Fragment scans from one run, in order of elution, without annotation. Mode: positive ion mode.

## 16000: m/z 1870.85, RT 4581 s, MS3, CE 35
1725.106 ... 792
1731.853 ... 6035
1732.831 ... 410
1749.878 ... 709
1781.114 ... 4084
1799.474 ... 1117
1805.043 ... 8886
1814.855 ... 4914
1815.934 ... 1088
1822.380 ... 630
1838.662 ... 638
1845.736 ... 9999
1854.426 ... 440

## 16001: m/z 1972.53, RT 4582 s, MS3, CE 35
1809.116 ... 785
1830.406 ... 1356
1867.799 ... 680
1897.473 ... 2376
1900.811 ... 643
1904.325 ... 1545
1921.213 ... 530
1935.376 ... 879
1939.141 ... 761
1943.253 ... 3379
1944.048 ... 1730
1946.678 ... 1999
1948.292 ... 575
1950.953 ... 803
1960.027 ... 817
1963.250 ... 1611
1965.784 ... 9999
1967.298 ... 6850

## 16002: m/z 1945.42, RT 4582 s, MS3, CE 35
1737.113 ... 2027
1769.142 ... 2842
1798.183 ... 1195
1851.471 ... 4548
1869.576 ... 1074
1877.893 ... 1039
1883.482 ... 7148
1891.703 ... 3476
1893.079 ... 1278
1895.214 ... 1089
1897.124 ... 2763
1903.300 ... 1144
1907.935 ... 1285
1912.785 ... 2035
1919.176 ... 9999
1927.045 ... 5214
1928.989 ... 922
1931.155 ... 6210

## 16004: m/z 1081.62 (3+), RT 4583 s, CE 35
1825.432 ... 1003
1878.574 ... 2137
1916.103 ... 2619
1922.166 ... 4079
1940.172 ... 1853
1943.018 ... 3925
1944.517 ... 2690
1953.076 ... 1083
1964.872 ... 2064
1970.385 ... 1390
1976.616 ... 1064
1985.030 ... 9999
1991.306 ... 9687
1993.676 ... 3479
1995.566 ... 1628
1998.585 ... 1815
1999.248 ... 866
1999.937 ... 1282

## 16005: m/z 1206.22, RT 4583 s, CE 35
505.380 ... 3513
801.214 ... 783
1152.261 ... 3257
1174.316 ... 1043
1188.041 ... 9999

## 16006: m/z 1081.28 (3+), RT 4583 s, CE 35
1892.884 ... 1404
1899.613 ... 792
1926.727 ... 6679
1943.590 ... 1053
1951.927 ... 2062
1954.440 ... 9999
1957.037 ... 5219
1958.605 ... 3132
1961.042 ... 899
1963.509 ... 1567
1969.990 ... 1078
1976.419 ... 1434
1982.557 ... 4609
1983.749 ... 3393
1985.308 ... 1971
1987.511 ... 3652
1991.070 ... 2187
1999.141 ... 4389

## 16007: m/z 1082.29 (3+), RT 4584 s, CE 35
1051.879 ... 2033
1766.445 ... 1197
1812.548 ... 1680
1902.184 ... 2400
1909.727 ... 1813
1919.625 ... 1875
1939.778 ... 1838
1948.071 ... 1144
1963.101 ... 1260
1968.349 ... 4653
1975.880 ... 2274
1980.010 ... 4223
1987.090 ... 1755
1988.779 ... 2037
1990.175 ... 1472
1993.437 ... 5693
1995.770 ... 9999
1996.602 ... 2556

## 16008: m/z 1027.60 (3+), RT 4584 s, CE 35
1917.097 ... 2309
1920.029 ... 893
1922.562 ... 2344
1934.685 ... 8671
1941.232 ... 6850
1943.281 ... 863
1945.648 ... 887
1950.508 ... 866
1951.196 ... 1071
1957.234 ... 828
1959.402 ... 5620
1963.503 ... 3286
1971.772 ... 2761
1972.729 ... 9999
1979.646 ... 1725
1986.932 ... 1361
1991.488 ... 1921
1998.796 ... 2673

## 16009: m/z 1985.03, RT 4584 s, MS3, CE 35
1879.560 ... 710
1905.004 ... 1803
1906.513 ... 743
1927.352 ... 845
1930.394 ... 1564
1932.607 ... 2204
1934.038 ... 906
1942.539 ... 4943
1945.060 ... 9999
1950.448 ... 1267
1952.393 ... 4304
1962.031 ... 877
1962.866 ... 2475
1974.246 ... 1555
1976.024 ... 7685
1977.178 ... 2871
1979.327 ... 962
1982.602 ... 2174

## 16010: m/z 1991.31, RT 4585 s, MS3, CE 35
1814.790 ... 7690
1861.610 ... 1681
1879.541 ... 3962
1886.130 ... 3794
1905.386 ... 1087
1919.647 ... 9999
1933.051 ... 1143
1936.474 ... 1086
1945.987 ... 1017
1946.678 ... 2461
1960.300 ... 1693
1964.093 ... 2663
1969.047 ... 1197
1970.387 ... 2444
1975.462 ... 1616
1983.113 ... 9892
1985.173 ... 2030
1988.448 ... 3740

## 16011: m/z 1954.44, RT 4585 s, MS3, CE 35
1822.153 ... 405
1846.952 ... 4104
1849.762 ... 651
1851.210 ... 1809
1859.329 ... 401
1863.791 ... 2447
1898.230 ... 1261
1901.454 ... 606
1903.267 ... 443
1904.729 ... 325
1915.843 ... 6503
1921.219 ... 1664
1931.607 ... 1115
1936.583 ... 501
1940.741 ... 9999
1943.439 ... 341
1946.732 ... 5810
1950.798 ... 1307

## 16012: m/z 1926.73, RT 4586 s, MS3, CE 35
1835.167 ... 2124
1836.658 ... 740
1843.861 ... 2739
1854.318 ... 1974
1876.146 ... 5371
1878.780 ... 1112
1890.812 ... 4731
1891.539 ... 499
1893.710 ... 9999
1900.064 ... 611
1910.685 ... 865
1911.877 ... 804
1913.378 ... 1394
1914.295 ... 1991
1916.305 ... 649
1918.576 ... 695
1921.187 ... 1019
1922.950 ... 1372

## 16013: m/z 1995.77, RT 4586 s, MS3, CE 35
1782.156 ... 1450
1864.288 ... 2898
1905.109 ... 1324
1926.832 ... 4157
1932.727 ... 1361
1934.852 ... 3308
1947.683 ... 9999
1950.332 ... 6396
1963.278 ... 2004
1964.007 ... 6493
1970.489 ... 3330
1972.846 ... 2644
1981.212 ... 1248
1982.183 ... 1191
1988.445 ... 2639
1989.423 ... 2298
1991.828 ... 4201
1992.703 ... 5522

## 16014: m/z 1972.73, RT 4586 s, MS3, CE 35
1811.214 ... 3244
1834.610 ... 837
1838.521 ... 947
1858.849 ... 2475
1869.805 ... 882
1873.635 ... 685
1880.983 ... 3178
1881.684 ... 1410
1884.473 ... 4326
1909.454 ... 1725
1932.066 ... 9999
1941.798 ... 1545
1949.000 ... 1479
1952.318 ... 1949
1965.260 ... 798
1966.914 ... 684
1969.298 ... 1345
1970.609 ... 5663

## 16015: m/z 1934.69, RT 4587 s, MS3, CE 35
1630.570 ... 2032
1640.446 ... 2541
1851.119 ... 2463
1857.879 ... 2812
1862.294 ... 3337
1878.724 ... 2770
1884.330 ... 3489
1889.828 ... 6569
1900.665 ... 1995
1903.264 ... 1594
1904.990 ... 1832
1911.043 ... 2520
1912.078 ... 9503
1919.979 ... 2383
1921.918 ... 9999
1924.690 ... 1620
1928.957 ... 3121
1929.848 ... 6989

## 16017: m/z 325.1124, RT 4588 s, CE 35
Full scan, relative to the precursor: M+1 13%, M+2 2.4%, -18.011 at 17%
162.890 ... 471
212.127 ... 489
258.780 ... 721
268.161 ... 9999
269.140 ... 4384
271.065 ... 1272
288.838 ... 5449
307.210 ... 1290

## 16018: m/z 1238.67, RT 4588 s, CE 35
672.494 ... 2302
764.992 ... 4108
927.442 ... 4995
944.606 ... 2095
972.366 ... 1357
975.427 ... 1078
1033.738 ... 2019
1101.663 ... 1104
1191.107 ... 9999
1194.197 ... 4550
1214.636 ... 5458
1216.694 ... 2990

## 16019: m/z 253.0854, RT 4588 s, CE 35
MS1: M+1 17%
128.968 ... 858
137.054 ... 936
151.028 ... 9999
152.101 ... 611
157.153 ... 647
164.900 ... 1581
182.137 ... 738
198.984 ... 787
207.025 ... 3342
210.809 ... 960
217.062 ... 2937
223.845 ... 456
225.094 ... 1689
234.016 ... 649
235.090 ... 8485
238.112 ... 1424
244.290 ... 366
253.084 ... 4599

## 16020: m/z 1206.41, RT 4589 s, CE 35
547.482 ... 945
713.829 ... 934
749.329 ... 3049
844.003 ... 856
880.182 ... 1478
934.737 ... 1379
987.936 ... 1438
1047.145 ... 1297
1052.376 ... 3803
1053.420 ... 7299
1084.898 ... 1139
1096.112 ... 1202
1102.405 ... 2098
1155.674 ... 1423
1157.735 ... 942
1184.339 ... 2888
1185.835 ... 7660
1188.121 ... 9999

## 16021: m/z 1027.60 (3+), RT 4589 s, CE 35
997.694 ... 963
1829.722 ... 1426
1847.832 ... 3147
1887.926 ... 5136
1890.229 ... 1539
1896.939 ... 4299
1910.571 ... 1817
1923.476 ... 1322
1930.939 ... 2734
1949.717 ... 2922
1966.349 ... 6977
1979.152 ... 9101
1980.334 ... 1376
1985.659 ... 5532
1991.753 ... 3122
1992.891 ... 3520
1993.829 ... 4675
1996.207 ... 9999

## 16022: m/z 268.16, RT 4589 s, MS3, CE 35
212.079 ... 9999
252.197 ... 683

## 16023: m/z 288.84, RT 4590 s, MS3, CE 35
102.887 ... 2418
162.796 ... 1201
167.144 ... 1301
253.034 ... 9999
253.709 ... 4170
271.068 ... 6757

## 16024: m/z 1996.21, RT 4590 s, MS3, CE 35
1838.746 ... 2357
1865.005 ... 4487
1881.630 ... 2262
1905.243 ... 1749
1912.863 ... 1567
1933.392 ... 1389
1936.119 ... 2334
1937.981 ... 4582
1956.226 ... 2051
1960.519 ... 2232
1964.892 ... 1925
1968.601 ... 9999
1972.325 ... 2529
1973.883 ... 6303
1975.822 ... 9623
1980.583 ... 2846
1985.362 ... 1271
1993.002 ... 3984

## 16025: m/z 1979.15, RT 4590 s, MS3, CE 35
1772.848 ... 606
1832.108 ... 363
1861.703 ... 612
1898.429 ... 9999
1919.425 ... 2023
1927.743 ... 2651
1932.431 ... 447
1946.867 ... 637
1948.057 ... 710
1951.680 ... 1061
1959.205 ... 1489
1965.513 ... 531
1969.788 ... 3127
1972.404 ... 4995
1973.183 ... 457
1975.360 ... 369
1976.031 ... 1489
1977.413 ... 2627

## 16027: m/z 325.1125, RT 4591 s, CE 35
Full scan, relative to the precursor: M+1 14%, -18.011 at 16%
144.973 ... 357
162.903 ... 572
268.154 ... 9999
269.195 ... 4606
270.955 ... 1163
288.293 ... 659
288.947 ... 4406
307.110 ... 1703

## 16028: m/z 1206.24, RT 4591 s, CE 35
527.438 ... 572
650.461 ... 846
859.189 ... 481
996.810 ... 768
1091.847 ... 1178
1107.617 ... 618
1165.945 ... 9257
1184.490 ... 4043
1187.865 ... 9999
1188.664 ... 5273
1190.583 ... 4819

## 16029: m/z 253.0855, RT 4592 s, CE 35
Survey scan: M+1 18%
130.041 ... 993
141.037 ... 711
144.902 ... 816
148.950 ... 837
151.035 ... 5790
152.066 ... 1297
159.132 ... 604
163.030 ... 533
169.036 ... 1073
179.068 ... 771
188.874 ... 654
196.146 ... 572
205.201 ... 629
206.936 ... 867
217.050 ... 2544
223.162 ... 577
225.044 ... 1272
234.994 ... 9999

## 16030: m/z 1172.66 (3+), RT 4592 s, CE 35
1869.832 ... 1976
1916.549 ... 1349
1925.143 ... 1714
1938.676 ... 9745
1942.843 ... 858
1949.218 ... 897
1952.179 ... 1451
1953.997 ... 1173
1960.078 ... 2544
1961.100 ... 3396
1962.048 ... 9999
1976.609 ... 964
1981.896 ... 5766
1986.768 ... 859
1987.731 ... 1230
1993.031 ... 5126
1998.068 ... 937
1999.401 ... 969

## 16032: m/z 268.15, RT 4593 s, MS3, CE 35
212.128 ... 9999
252.199 ... 1018

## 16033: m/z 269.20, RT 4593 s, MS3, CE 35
211.965 ... 3889
213.168 ... 9999

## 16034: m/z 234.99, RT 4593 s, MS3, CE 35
175.207 ... 733
207.109 ... 9999
217.386 ... 4179

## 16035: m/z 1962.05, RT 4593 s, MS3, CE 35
1688.498 ... 2636
1830.794 ... 2903
1836.544 ... 2043
1850.028 ... 4245
1863.953 ... 3571
1876.636 ... 3322
1899.779 ... 2409
1907.771 ... 1944
1908.672 ... 4689
1921.104 ... 3361
1929.466 ... 2622
1932.081 ... 1700
1932.737 ... 8681
1935.078 ... 9999
1939.004 ... 7748
1942.779 ... 2661
1947.734 ... 2964
1950.789 ... 7260

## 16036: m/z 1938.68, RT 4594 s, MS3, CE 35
1828.594 ... 1251
1841.251 ... 3186
1847.907 ... 6010
1848.888 ... 673
1863.607 ... 2141
1875.867 ... 4567
1888.528 ... 3149
1896.105 ... 909
1899.956 ... 967
1901.934 ... 825
1904.529 ... 1023
1908.309 ... 1443
1919.712 ... 898
1920.539 ... 1954
1922.352 ... 1284
1923.799 ... 936
1926.598 ... 9975
1936.438 ... 9999

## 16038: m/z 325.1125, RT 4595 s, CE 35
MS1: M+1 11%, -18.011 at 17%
162.848 ... 693
258.969 ... 829
268.147 ... 9999
269.236 ... 3484
271.048 ... 1251
289.025 ... 4672
307.027 ... 1577

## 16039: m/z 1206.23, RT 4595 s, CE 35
525.744 ... 2776
556.504 ... 840
568.993 ... 1295
829.711 ... 1250
1053.320 ... 6855
1106.701 ... 2990
1152.012 ... 9999
1158.443 ... 1839
1167.229 ... 2588
1177.669 ... 6386
1182.153 ... 3257
1187.881 ... 8739
1188.528 ... 1711
1189.524 ... 635
1194.191 ... 4257

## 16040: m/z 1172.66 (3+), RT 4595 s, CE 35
1904.266 ... 1966
1928.480 ... 3344
1954.359 ... 2289
1956.560 ... 2492
1964.311 ... 1121
1967.825 ... 3628
1968.565 ... 1780
1971.260 ... 1748
1981.268 ... 1684
1987.321 ... 1321
1988.526 ... 1036
1991.654 ... 754
1992.626 ... 4221
1993.495 ... 1332
1994.347 ... 4912
1995.829 ... 9999
1997.166 ... 976
1998.903 ... 701

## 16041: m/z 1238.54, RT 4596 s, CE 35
628.785 ... 4448
1205.324 ... 9999
1205.966 ... 1963

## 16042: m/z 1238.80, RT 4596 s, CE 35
1001.682 ... 1296
1008.010 ... 3720
1012.399 ... 1376
1101.375 ... 3349
1109.916 ... 1598
1124.689 ... 1721
1130.424 ... 1409
1134.122 ... 2272
1136.191 ... 1185
1143.259 ... 1636
1149.866 ... 1240
1191.109 ... 3899
1214.913 ... 2499
1216.668 ... 2502
1217.563 ... 2420
1220.274 ... 9999
1223.644 ... 2812
1231.524 ... 1170

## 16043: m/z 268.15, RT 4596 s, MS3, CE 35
212.063 ... 9999
252.121 ... 420

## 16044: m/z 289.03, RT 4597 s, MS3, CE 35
109.119 ... 6879
116.899 ... 3593
126.828 ... 1991
131.150 ... 9999
174.636 ... 2934
210.818 ... 3725
223.006 ... 2240
253.204 ... 5214
271.194 ... 4592

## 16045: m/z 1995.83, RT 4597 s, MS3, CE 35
1854.062 ... 785
1888.848 ... 797
1892.234 ... 1378
1905.271 ... 1444
1907.976 ... 964
1912.167 ... 1003
1929.987 ... 8603
1932.538 ... 5209
1939.821 ... 3210
1941.565 ... 2641
1943.557 ... 1086
1967.080 ... 7006
1969.578 ... 9999
1976.887 ... 1338
1979.774 ... 4387
1981.251 ... 2646
1985.113 ... 1594
1986.748 ... 1644

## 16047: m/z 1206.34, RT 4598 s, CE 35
534.606 ... 1276
565.278 ... 681
739.732 ... 696
905.760 ... 1074
917.694 ... 774
958.577 ... 1938
996.160 ... 3847
1034.822 ... 1880
1058.754 ... 6767
1076.369 ... 5146
1117.145 ... 864
1151.790 ... 863
1158.492 ... 7587
1159.226 ... 727
1165.953 ... 2477
1182.536 ... 4702
1188.062 ... 9999
1189.430 ... 2052

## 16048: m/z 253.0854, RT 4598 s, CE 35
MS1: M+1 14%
81.029 ... 553
128.925 ... 1445
141.001 ... 480
147.984 ... 497
151.061 ... 5707
162.817 ... 629
167.087 ... 1044
175.072 ... 669
178.924 ... 776
188.817 ... 571
193.041 ... 554
205.046 ... 402
207.077 ... 1271
217.064 ... 3925
225.167 ... 1413
235.162 ... 9999
238.120 ... 2005
244.032 ... 460

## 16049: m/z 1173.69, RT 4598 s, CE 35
547.035 ... 370
980.988 ... 2522
1052.831 ... 781
1059.727 ... 2187
1062.990 ... 1135
1070.953 ... 7465
1088.250 ... 4433
1094.126 ... 9999
1125.174 ... 7421
1137.244 ... 5366
1143.285 ... 7885
1155.388 ... 1366
1164.858 ... 1220

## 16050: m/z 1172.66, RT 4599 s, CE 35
469.818 ... 5873
809.677 ... 2981
1103.331 ... 9999
1149.972 ... 6137

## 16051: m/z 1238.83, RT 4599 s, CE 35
342.766 ... 366
816.971 ... 597
980.474 ... 378
1068.730 ... 1179
1073.181 ... 1582
1097.063 ... 1089
1111.021 ... 2007
1143.419 ... 674
1187.536 ... 1712
1190.974 ... 1280
1192.298 ... 488
1207.563 ... 332
1210.572 ... 345
1214.645 ... 1192
1217.179 ... 790
1220.333 ... 9999
1221.086 ... 2390

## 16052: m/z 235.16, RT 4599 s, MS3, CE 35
123.172 ... 479
133.081 ... 1155
135.206 ... 1639
149.039 ... 1177
161.142 ... 440
189.165 ... 2683
193.380 ... 1753
204.986 ... 518
216.911 ... 9999

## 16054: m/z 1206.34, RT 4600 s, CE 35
619.492 ... 460
654.644 ... 515
1064.290 ... 1717
1076.409 ... 1200
1083.751 ... 900
1125.692 ... 493
1158.353 ... 1986
1184.174 ... 1975
1188.000 ... 9999

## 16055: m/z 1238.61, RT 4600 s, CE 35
519.140 ... 1089
1074.314 ... 9999
1191.150 ... 4182
1192.218 ... 3044
1214.925 ... 5053
1216.641 ... 5341

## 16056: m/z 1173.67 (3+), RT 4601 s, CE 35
1093.972 ... 1371
1876.667 ... 827
1879.426 ... 2184
1890.651 ... 1374
1931.078 ... 821
1932.582 ... 890
1939.002 ... 5898
1952.978 ... 2416
1972.703 ... 1379
1973.586 ... 1323
1976.519 ... 8412
1977.461 ... 784
1979.099 ... 1903
1981.226 ... 9999
1983.889 ... 952
1995.157 ... 3571
1996.199 ... 854
1998.355 ... 2561

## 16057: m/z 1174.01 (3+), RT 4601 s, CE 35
1155.502 ... 2185
1407.436 ... 2632
1835.054 ... 1699
1864.041 ... 1750
1874.565 ... 1277
1918.013 ... 2344
1918.871 ... 1135
1924.871 ... 1919
1925.850 ... 1086
1963.589 ... 3711
1970.662 ... 1709
1977.729 ... 1129
1980.299 ... 1398
1984.533 ... 9999
1990.572 ... 1472
1993.721 ... 4126
1997.456 ... 1212
1999.484 ... 1610

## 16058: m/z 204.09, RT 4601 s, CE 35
95.934 ... 1803
113.961 ... 6762
126.007 ... 2607
137.961 ... 3117
144.010 ... 991
150.023 ... 906
155.933 ... 2522
167.983 ... 9999
186.103 ... 3244

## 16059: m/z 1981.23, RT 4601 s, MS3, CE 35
1859.930 ... 9999
1880.033 ... 807
1898.189 ... 804
1913.548 ... 1009
1914.893 ... 1001
1932.712 ... 916
1934.606 ... 8695
1938.542 ... 8212
1949.240 ... 786
1952.829 ... 1346
1955.785 ... 4765
1957.985 ... 664
1960.805 ... 1197
1966.828 ... 1847
1971.304 ... 777
1973.691 ... 2876
1978.582 ... 743
1979.566 ... 633

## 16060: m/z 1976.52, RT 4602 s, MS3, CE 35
1835.672 ... 669
1843.443 ... 791
1862.131 ... 655
1907.882 ... 1748
1919.136 ... 1185
1929.983 ... 435
1936.771 ... 560
1939.632 ... 3288
1946.594 ... 9999
1952.562 ... 606
1958.318 ... 6904
1959.357 ... 804
1962.097 ... 9521
1966.064 ... 939
1967.584 ... 726
1968.274 ... 1230
1972.898 ... 7070
1973.932 ... 2376

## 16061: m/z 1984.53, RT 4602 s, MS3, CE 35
1793.165 ... 961
1889.823 ... 749
1904.207 ... 826
1933.549 ... 9999
1935.044 ... 789
1938.300 ... 1193
1940.419 ... 1390
1941.200 ... 1031
1944.652 ... 3379
1952.468 ... 1444
1955.352 ... 5039
1957.531 ... 512
1959.999 ... 676
1969.055 ... 2512
1970.408 ... 1417
1971.116 ... 807
1975.014 ... 1235
1982.368 ... 671

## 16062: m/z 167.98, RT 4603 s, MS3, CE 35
83.986 ... 796
97.622 ... 465
109.943 ... 9999
121.883 ... 1551
126.042 ... 7958
127.075 ... 3740
138.028 ... 2447
150.135 ... 4968

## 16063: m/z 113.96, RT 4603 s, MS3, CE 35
95.890 ... 9999

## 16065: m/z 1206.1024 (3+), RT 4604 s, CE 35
1187.860 ... 8598
1319.807 ... 1792
1447.961 ... 4731
1906.932 ... 4108
1922.478 ... 2541
1942.356 ... 2954
1958.491 ... 3676
1960.673 ... 6103
1964.516 ... 8227
1969.704 ... 9784
1973.755 ... 9999
1976.108 ... 2298
1979.290 ... 5971
1982.897 ... 3623
1986.866 ... 3579
1992.317 ... 1555
1995.485 ... 5327
1997.090 ... 2014

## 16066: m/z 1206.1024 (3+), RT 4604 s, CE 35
1158.252 ... 1529
1187.850 ... 2047
1447.764 ... 1636
1879.773 ... 1598
1906.268 ... 1777
1910.035 ... 2274
1940.754 ... 4265
1953.892 ... 2505
1967.219 ... 7319
1968.678 ... 1433
1969.680 ... 1794
1978.804 ... 1842
1980.068 ... 3862
1981.388 ... 2203
1988.827 ... 4191
1992.074 ... 5283
1995.152 ... 9999
1996.564 ... 2722

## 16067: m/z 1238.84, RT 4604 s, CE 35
440.005 ... 374
617.603 ... 465
810.145 ... 357
964.984 ... 989
1006.365 ... 596
1044.350 ... 1726
1074.382 ... 2654
1158.266 ... 630
1159.648 ... 2025
1167.553 ... 1534
1184.149 ... 1598
1187.221 ... 2236
1191.014 ... 2186
1194.304 ... 372
1207.563 ... 451
1214.800 ... 2414
1216.980 ... 592
1220.208 ... 9999

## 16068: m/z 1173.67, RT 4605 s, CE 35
433.164 ... 459
484.798 ... 588
530.403 ... 572
626.535 ... 1160
719.343 ... 1222
750.402 ... 1542
994.430 ... 3330
1017.372 ... 1693
1028.456 ... 5566
1076.189 ... 2171
1094.206 ... 9999
1127.991 ... 843
1133.499 ... 1398
1142.137 ... 4419
1143.179 ... 6293
1144.153 ... 1097
1149.822 ... 2805
1170.711 ... 1444

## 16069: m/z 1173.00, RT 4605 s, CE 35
447.110 ... 1034
715.567 ... 520
749.242 ... 2406
780.303 ... 7372
846.862 ... 1650
862.676 ... 1576
975.305 ... 1483
990.078 ... 3664
1027.276 ... 2759
1052.166 ... 2666
1065.737 ... 5600
1093.570 ... 9999
1096.078 ... 2629
1141.558 ... 2793
1142.603 ... 7280

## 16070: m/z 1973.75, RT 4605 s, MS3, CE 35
1777.563 ... 795
1821.738 ... 1344
1853.594 ... 744
1870.976 ... 713
1896.310 ... 1229
1919.495 ... 3137
1921.349 ... 7621
1932.813 ... 781
1934.158 ... 2925
1935.706 ... 1893
1940.500 ... 614
1945.670 ... 649
1953.147 ... 1271
1957.454 ... 1451
1961.083 ... 1119
1961.876 ... 9999
1967.213 ... 1744
1970.850 ... 566

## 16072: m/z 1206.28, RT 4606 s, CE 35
906.591 ... 835
1002.265 ... 613
1055.417 ... 562
1082.412 ... 1562
1097.080 ... 663
1125.287 ... 322
1132.445 ... 425
1158.402 ... 5161
1182.302 ... 2258
1184.284 ... 1529
1185.069 ... 479
1187.906 ... 9999

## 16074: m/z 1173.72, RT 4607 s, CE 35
581.167 ... 826
659.975 ... 2137
774.668 ... 1372
799.124 ... 820
821.058 ... 944
910.661 ... 337
928.360 ... 548
978.372 ... 1804
983.475 ... 995
995.423 ... 1731
1028.606 ... 3755
1088.381 ... 4875
1095.250 ... 7939
1137.138 ... 2678
1143.147 ... 6367
1144.972 ... 1189
1155.415 ... 9999

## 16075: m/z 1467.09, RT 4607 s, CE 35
545.997 ... 4865
946.789 ... 4792
1420.136 ... 9999
1443.884 ... 2021

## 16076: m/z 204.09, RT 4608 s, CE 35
95.929 ... 1783
96.945 ... 366
113.980 ... 7367
126.024 ... 1982
127.007 ... 348
137.990 ... 2846
143.953 ... 1865
150.004 ... 1295
156.004 ... 2147
167.966 ... 9999
186.028 ... 3298

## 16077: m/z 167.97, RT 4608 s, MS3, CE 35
98.050 ... 395
109.933 ... 9999
126.001 ... 8691
126.993 ... 1418
137.993 ... 2199
150.018 ... 8188

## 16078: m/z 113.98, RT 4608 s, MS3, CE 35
95.951 ... 9999

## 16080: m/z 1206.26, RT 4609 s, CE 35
941.712 ... 654
1014.168 ... 1708
1028.312 ... 1069
1044.010 ... 703
1061.020 ... 1343
1145.186 ... 1099
1148.104 ... 2690
1155.438 ... 385
1158.571 ... 3857
1176.578 ... 313
1182.480 ... 1521
1184.457 ... 1262
1187.937 ... 9999
1189.706 ... 1050
1192.293 ... 773

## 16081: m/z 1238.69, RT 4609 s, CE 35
581.783 ... 986
850.024 ... 579
862.665 ... 337
898.771 ... 552
907.078 ... 745
960.677 ... 427
1034.768 ... 1645
1130.443 ... 680
1207.654 ... 418
1217.136 ... 1363
1220.349 ... 9999

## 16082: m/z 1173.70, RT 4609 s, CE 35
439.651 ... 951
745.273 ... 6318
864.454 ... 1987
946.506 ... 3091
1137.853 ... 9999

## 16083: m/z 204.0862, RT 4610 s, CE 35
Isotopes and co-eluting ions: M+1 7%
95.968 ... 1686
113.955 ... 6147
126.016 ... 1992
138.016 ... 2766
143.923 ... 1581
149.943 ... 1111
155.925 ... 1927
162.079 ... 395
167.934 ... 9999
186.073 ... 3271

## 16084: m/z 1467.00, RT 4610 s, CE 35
544.480 ... 9999
1349.065 ... 5903
1448.176 ... 2656
1449.201 ... 2229

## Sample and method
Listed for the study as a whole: food metagenome, blank sample
Mass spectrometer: LTQ-FT (Thermo Fisher Scientific)
Sample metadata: organism: food metagenome; food: Honey
Project: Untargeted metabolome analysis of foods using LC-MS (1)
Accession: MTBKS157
